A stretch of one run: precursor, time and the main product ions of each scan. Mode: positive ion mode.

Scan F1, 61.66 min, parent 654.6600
strong (>30%): 636.6523
medium (5-30%): 285.2964 269.3015 268.2989 284.2929 635.6479 266.2826 267.2860 369.3895 286.2992 368.3860 618.6412 95.0850 370.3925

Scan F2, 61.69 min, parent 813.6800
strong (>30%): 184.0372 628.5769
medium (5-30%): 795.7014 475.3475 755.5334 627.5643 754.6271 474.3610
weak (<5%): 468.5223 796.7102 651.7395

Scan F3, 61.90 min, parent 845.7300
strong (>30%): 184.0094 827.7188 704.6586
medium (5-30%): 184.9877 683.7410 660.6051 682.7366 185.9802 786.6026 681.7173 787.5597
weak (<5%): 507.2125 826.6890

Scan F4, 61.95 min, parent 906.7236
strong (>30%): 184.0161
medium (5-30%): 594.5099 605.5901 847.7510 646.5804

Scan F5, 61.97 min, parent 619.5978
strong (>30%): 363.3405 345.3306
medium (5-30%): 391.3703 619.5917 373.3725 297.2568 233.1866 149.0764 205.1388 601.5682
weak (<5%): 247.1902 219.1591 135.0357 261.2296

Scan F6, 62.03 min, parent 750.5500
strong (>30%): 364.2363 390.2455 387.2693 732.5599
medium (5-30%): 392.2725 609.5438 361.2580 184.0213 626.5756 365.3309 359.2446
weak (<5%): 707.5803

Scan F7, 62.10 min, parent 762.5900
strong (>30%): 184.0101 577.5432
medium (5-30%): 621.6057 184.9911 186.0053 762.5878

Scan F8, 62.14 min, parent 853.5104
strong (>30%): 479.4873 836.4350 793.6281 794.6362
medium (5-30%): 712.6469 184.0246

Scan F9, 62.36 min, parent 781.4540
strong (>30%): 407.3967 389.3840
medium (5-30%): 764.4908 722.4911 640.5944 763.8586 721.4893 339.9734 656.6671 392.3012 184.0072 657.7437 393.2805 627.5325

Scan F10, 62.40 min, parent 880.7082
strong (>30%): 183.9990
medium (5-30%): 821.6378 863.6102 579.5970 621.4996 739.6711
weak (<5%): 607.5958 793.5848

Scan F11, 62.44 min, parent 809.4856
strong (>30%): 435.4201 417.4162
medium (5-30%): 792.4429 339.9846 749.5113

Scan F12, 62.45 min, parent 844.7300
strong (>30%): 183.9688 703.6423
medium (5-30%): 826.7144 184.9105 659.5706 825.7629

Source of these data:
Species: Homo sapiens
Mass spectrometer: LTQ Orbitrap Velos
Preparation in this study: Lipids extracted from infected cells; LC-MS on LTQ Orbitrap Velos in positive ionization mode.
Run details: dose: MOI 5; time: 72 h post-infection; treatment: icSARS-CoV delta ORF6 mutant infection; method: lipidomics, positive ionization, LTQ Orbitrap Velos; strain: 2B4; material: cells
Title: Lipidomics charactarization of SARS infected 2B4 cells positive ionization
